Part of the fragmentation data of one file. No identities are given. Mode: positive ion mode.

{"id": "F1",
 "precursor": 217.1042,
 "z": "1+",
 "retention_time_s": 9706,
 "ions": [[109.964, 100], [186.040, 71], [184.948, 55], [217.103, 47], [129.098, 44], [83.048, 37], [156.864, 18], [84.930, 9], [110.006, 6], [185.005, 2]]}

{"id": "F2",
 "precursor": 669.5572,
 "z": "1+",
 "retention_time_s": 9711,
 "ions": [[669.558, 100], [301.215, 7], [395.142, 5], [255.121, 3], [350.383, 3], [533.825, 3], [653.432, 2], [581.250, 2], [425.109, 1], [360.321, 1], [297.249, 1], [121.101, 1]]}

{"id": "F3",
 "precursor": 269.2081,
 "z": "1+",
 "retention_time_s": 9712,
 "ions": [[269.208, 100], [166.122, 39], [226.247, 30], [165.087, 24], [135.121, 11], [155.165, 10], [95.091, 4], [97.945, 4]]}

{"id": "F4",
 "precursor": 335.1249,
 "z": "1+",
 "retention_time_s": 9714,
 "ions": [[335.124, 100], [156.119, 31], [46.064, 19], [197.131, 19], [218.116, 15], [87.042, 14], [219.000, 14], [303.219, 6], [58.959, 3]]}

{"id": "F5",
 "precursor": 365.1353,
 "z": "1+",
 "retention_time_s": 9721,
 "ions": [[365.133, 100], [160.966, 18], [235.091, 15], [105.070, 14], [332.953, 6], [329.093, 3], [243.091, 2], [244.103, 2], [264.062, 1]]}

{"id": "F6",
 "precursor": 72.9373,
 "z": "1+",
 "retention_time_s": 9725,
 "ions": [[72.937, 100], [45.034, 83], [55.934, 68], [42.034, 46], [44.050, 43], [43.018, 17], [58.065, 10], [41.038, 10], [44.012, 7], [55.955, 3], [45.910, 2], [42.054, 2], [45.649, 2], [44.076, 2], [55.965, 1]]}

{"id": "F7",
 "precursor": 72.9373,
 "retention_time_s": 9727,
 "ions": [[72.937, 100], [44.050, 76], [45.034, 65], [55.935, 56], [44.014, 43], [57.059, 34], [42.034, 24], [41.039, 22], [43.018, 21], [57.082, 2], [45.064, 1]]}

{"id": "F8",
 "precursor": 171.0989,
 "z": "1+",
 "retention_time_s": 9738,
 "ions": [[97.941, 100], [89.072, 66], [154.083, 6], [94.976, 3]]}

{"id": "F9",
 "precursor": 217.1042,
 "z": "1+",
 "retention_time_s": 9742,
 "ions": [[217.105, 100], [154.869, 95], [108.900, 41], [127.860, 18], [156.867, 18], [184.859, 8]]}

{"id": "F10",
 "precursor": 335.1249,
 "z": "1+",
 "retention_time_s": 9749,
 "ions": [[335.122, 100], [64.978, 40], [91.056, 27], [89.057, 25], [303.228, 18], [245.221, 18], [121.999, 18], [198.990, 11], [194.859, 10], [219.036, 8], [109.100, 8], [184.084, 7], [91.092, 2]]}

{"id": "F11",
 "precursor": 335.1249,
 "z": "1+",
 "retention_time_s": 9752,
 "ions": [[335.126, 100], [138.101, 47], [90.973, 23], [289.002, 21], [46.065, 21], [202.103, 21], [259.953, 16], [123.043, 14], [69.068, 9], [311.924, 3], [138.142, 3]]}

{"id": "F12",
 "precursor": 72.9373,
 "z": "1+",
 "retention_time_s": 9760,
 "ions": [[44.050, 100], [72.937, 79], [45.034, 66], [55.934, 60], [41.038, 32], [42.035, 24], [43.017, 14], [58.053, 13], [45.314, 4], [57.033, 4], [70.063, 4], [42.999, 4], [45.054, 3], [44.726, 2]]}

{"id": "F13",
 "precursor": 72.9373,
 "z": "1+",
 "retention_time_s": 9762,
 "ions": [[45.034, 100], [55.934, 83], [42.033, 61], [44.049, 36], [72.937, 32], [57.057, 18], [56.048, 11], [44.093, 9], [56.156, 2], [44.199, 2], [70.245, 1]]}

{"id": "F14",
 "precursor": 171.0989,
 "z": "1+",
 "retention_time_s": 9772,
 "ions": [[96.933, 100], [52.948, 91], [79.053, 77], [137.966, 57], [93.965, 44], [97.935, 43], [101.066, 42], [138.006, 3], [79.092, 2]]}

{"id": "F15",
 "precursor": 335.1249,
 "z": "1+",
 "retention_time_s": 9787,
 "ions": [[335.122, 100], [163.110, 40], [220.937, 29], [64.977, 27], [258.984, 14], [289.780, 12], [200.795, 9], [160.117, 4], [259.017, 2], [220.990, 2]]}

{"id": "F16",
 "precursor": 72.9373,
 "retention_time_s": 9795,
 "ions": [[45.034, 100], [72.937, 99], [55.934, 71], [44.049, 68], [42.033, 46], [43.054, 26], [43.018, 14], [41.038, 13], [57.086, 4], [57.055, 3], [56.243, 3], [44.074, 2]]}

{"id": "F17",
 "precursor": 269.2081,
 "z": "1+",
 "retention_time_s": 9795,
 "ions": [[57.069, 100], [199.851, 86], [61.039, 75], [73.035, 66], [95.082, 53], [82.945, 48], [193.011, 36], [83.083, 28], [55.052, 23], [252.095, 21], [69.068, 8], [58.034, 5], [199.913, 3]]}

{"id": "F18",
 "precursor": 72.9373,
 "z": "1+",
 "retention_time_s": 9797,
 "ions": [[72.937, 100], [55.934, 65], [44.049, 43], [45.033, 41], [41.038, 27], [43.017, 12], [44.013, 8], [56.048, 4], [42.033, 3], [45.171, 3], [42.197, 2], [55.966, 1]]}

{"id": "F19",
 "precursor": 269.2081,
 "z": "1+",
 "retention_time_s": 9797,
 "ions": [[64.977, 100], [206.144, 72], [269.204, 65], [71.085, 61], [73.038, 53], [193.096, 52], [100.109, 50], [58.066, 50], [123.115, 40], [195.032, 31]]}

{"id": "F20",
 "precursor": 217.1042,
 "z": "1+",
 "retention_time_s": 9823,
 "ions": [[156.868, 100], [142.911, 47], [183.940, 35], [217.103, 24], [184.860, 21], [90.047, 20], [171.852, 15], [80.947, 14], [140.870, 12], [133.981, 11], [85.026, 7], [84.934, 6], [142.969, 3], [90.069, 2]]}

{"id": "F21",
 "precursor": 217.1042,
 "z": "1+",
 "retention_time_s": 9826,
 "ions": [[156.865, 100], [217.104, 84], [171.852, 63], [55.934, 46], [84.936, 45], [67.935, 44], [144.926, 27], [51.939, 20], [72.935, 19], [140.869, 8], [156.897, 7], [141.098, 6], [156.914, 5], [171.897, 3], [67.966, 3]]}

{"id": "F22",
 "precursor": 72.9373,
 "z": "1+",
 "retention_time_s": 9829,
 "ions": [[55.934, 100], [44.049, 85], [72.936, 82], [43.018, 30], [56.049, 24], [42.033, 24], [45.033, 17], [41.039, 17], [43.053, 14], [57.058, 12], [45.052, 11], [46.064, 9], [55.054, 5], [45.286, 3], [44.075, 3], [45.185, 1]]}

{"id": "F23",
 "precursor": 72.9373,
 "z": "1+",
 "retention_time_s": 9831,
 "ions": [[72.937, 100], [44.049, 92], [42.035, 58], [55.934, 39], [56.050, 27], [45.033, 24], [43.043, 19], [70.066, 16], [57.055, 7], [45.052, 6], [44.075, 2], [44.170, 2], [56.073, 2], [55.962, 1], [42.064, 1]]}

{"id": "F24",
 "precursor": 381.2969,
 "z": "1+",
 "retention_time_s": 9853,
 "ions": [[90.975, 100], [256.061, 72], [261.104, 68], [204.141, 56], [345.215, 54], [204.037, 24], [279.152, 18], [348.875, 17], [278.008, 14], [73.040, 13], [204.902, 6], [204.175, 5], [91.013, 4], [73.093, 3]]}

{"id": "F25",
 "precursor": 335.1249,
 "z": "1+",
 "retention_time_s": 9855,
 "ions": [[335.126, 100], [277.175, 18], [279.059, 17], [303.234, 11], [111.080, 9], [101.066, 9], [244.954, 8], [214.913, 8], [303.154, 7], [277.208, 2], [193.119, 1]]}

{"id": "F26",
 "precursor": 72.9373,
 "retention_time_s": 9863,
 "ions": [[44.050, 100], [55.935, 38], [45.034, 38], [72.937, 30], [42.035, 22], [56.050, 20], [70.066, 9], [44.014, 9], [45.051, 7], [43.016, 6], [57.058, 3], [44.086, 2], [42.060, 2]]}

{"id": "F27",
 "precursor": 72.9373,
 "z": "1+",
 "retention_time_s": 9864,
 "ions": [[44.050, 100], [45.034, 72], [72.937, 70], [55.935, 45], [56.012, 22], [43.000, 17], [43.054, 12], [70.064, 10], [45.015, 10], [41.038, 8], [45.242, 4], [43.017, 4], [45.204, 1], [56.185, 1], [56.087, 1]]}

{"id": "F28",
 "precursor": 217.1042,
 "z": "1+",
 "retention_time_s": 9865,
 "ions": [[217.106, 100], [44.048, 45], [173.108, 39], [101.058, 37], [143.911, 23], [84.935, 23], [156.868, 22], [144.863, 15], [101.080, 9], [171.848, 6]]}

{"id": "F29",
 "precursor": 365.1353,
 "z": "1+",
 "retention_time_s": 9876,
 "ions": [[365.135, 100], [345.111, 14], [333.234, 14], [81.067, 13], [141.985, 11], [84.937, 9], [307.258, 8], [183.111, 8], [283.142, 7], [219.137, 7], [126.048, 6], [319.873, 6], [157.097, 5], [243.899, 5], [301.213, 3], [319.784, 3], [319.255, 2], [262.195, 1], [333.292, 1]]}

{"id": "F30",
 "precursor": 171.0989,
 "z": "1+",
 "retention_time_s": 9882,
 "ions": [[79.952, 100], [69.941, 80], [137.960, 75], [68.934, 69], [143.057, 48], [59.047, 40], [93.964, 39], [52.947, 19], [51.937, 15], [97.099, 14], [69.972, 4], [68.969, 4], [143.096, 4]]}

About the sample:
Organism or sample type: Homo sapiens
Instrument: 6545 Q-TOF LC/MS
Study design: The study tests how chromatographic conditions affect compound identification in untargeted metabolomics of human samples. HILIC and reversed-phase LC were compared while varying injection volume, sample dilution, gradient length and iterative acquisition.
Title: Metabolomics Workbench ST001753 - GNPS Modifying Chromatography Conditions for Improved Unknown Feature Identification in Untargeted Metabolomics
